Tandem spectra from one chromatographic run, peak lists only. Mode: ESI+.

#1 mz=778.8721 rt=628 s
m/z=778.8672 | rel=24
m/z=775.8620 | rel=13
m/z=775.5260 | rel=26
m/z=775.1981 | rel=54
m/z=774.8607 | rel=100
m/z=774.5295 | rel=23
m/z=759.8475 | rel=11
m/z=759.5276 | rel=6
m/z=725.8320 | rel=8
m/z=725.4930 | rel=6

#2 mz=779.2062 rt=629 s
m/z=779.2050 | rel=81
m/z=775.8674 | rel=30
m/z=775.5344 | rel=79
m/z=775.1999 | rel=100
m/z=774.8572 | rel=45
m/z=760.1973 | rel=21
m/z=759.8581 | rel=30
m/z=759.5186 | rel=38
m/z=726.1628 | rel=21
m/z=725.8314 | rel=20

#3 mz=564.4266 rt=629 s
m/z=564.4260 | rel=93
m/z=562.8679 | rel=12
m/z=562.5669 | rel=100
m/z=562.4000 | rel=13
m/z=561.5375 | rel=29
m/z=561.3809 | rel=26
m/z=520.0157 | rel=12
m/z=282.2802 | rel=15
m/z=281.2953 | rel=62
m/z=209.1320 | rel=13

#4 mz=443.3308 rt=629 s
m/z=443.3329 | rel=100
m/z=441.3165 | rel=13
m/z=441.2135 | rel=5
m/z=438.0276 | rel=8
m/z=374.0957 | rel=6
m/z=367.1772 | rel=7
m/z=315.1620 | rel=7
m/z=258.9944 | rel=8
m/z=189.0231 | rel=6
m/z=132.9709 | rel=6

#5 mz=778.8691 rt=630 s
m/z=778.8670 | rel=41
m/z=775.5338 | rel=29
m/z=775.1984 | rel=71
m/z=774.8652 | rel=100
m/z=774.5270 | rel=22
m/z=760.8577 | rel=9
m/z=760.1935 | rel=14
m/z=759.8535 | rel=15
m/z=759.5161 | rel=10
m/z=725.8255 | rel=10

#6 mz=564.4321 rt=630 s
m/z=564.4271 | rel=100
m/z=562.5636 | rel=41
m/z=561.5330 | rel=19
m/z=561.3912 | rel=15
m/z=507.1864 | rel=5
m/z=283.2864 | rel=7
m/z=282.2795 | rel=20
m/z=281.2916 | rel=13
m/z=237.1146 | rel=5
m/z=174.0695 | rel=5

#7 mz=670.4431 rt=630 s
m/z=670.4428 | rel=100
m/z=668.3176 | rel=20
m/z=667.4728 | rel=23
m/z=667.1808 | rel=30
m/z=666.9805 | rel=22
m/z=625.0632 | rel=21
m/z=570.3806 | rel=22
m/z=367.2216 | rel=19
m/z=293.1347 | rel=20
m/z=261.1425 | rel=23

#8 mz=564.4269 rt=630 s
m/z=564.4312 | rel=100
m/z=562.5673 | rel=38
m/z=562.3434 | rel=5
m/z=561.5226 | rel=14
m/z=561.4009 | rel=13
m/z=383.2664 | rel=4
m/z=282.2786 | rel=8
m/z=281.2973 | rel=10
m/z=228.8144 | rel=5
m/z=135.1151 | rel=6

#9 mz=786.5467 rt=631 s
m/z=784.5484 | rel=100
m/z=784.1978 | rel=78
m/z=783.8613 | rel=70
m/z=760.8751 | rel=37
m/z=760.1835 | rel=86
m/z=759.8553 | rel=51
m/z=759.5093 | rel=52
m/z=725.8383 | rel=33
m/z=460.3026 | rel=33
m/z=186.1290 | rel=38

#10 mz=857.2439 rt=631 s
m/z=857.2567 | rel=100
m/z=855.5901 | rel=17
m/z=854.8271 | rel=16
m/z=853.9244 | rel=17
m/z=853.5704 | rel=20
m/z=853.2375 | rel=17
m/z=852.9105 | rel=20
m/z=837.9133 | rel=15
m/z=759.5226 | rel=27
m/z=745.1852 | rel=25
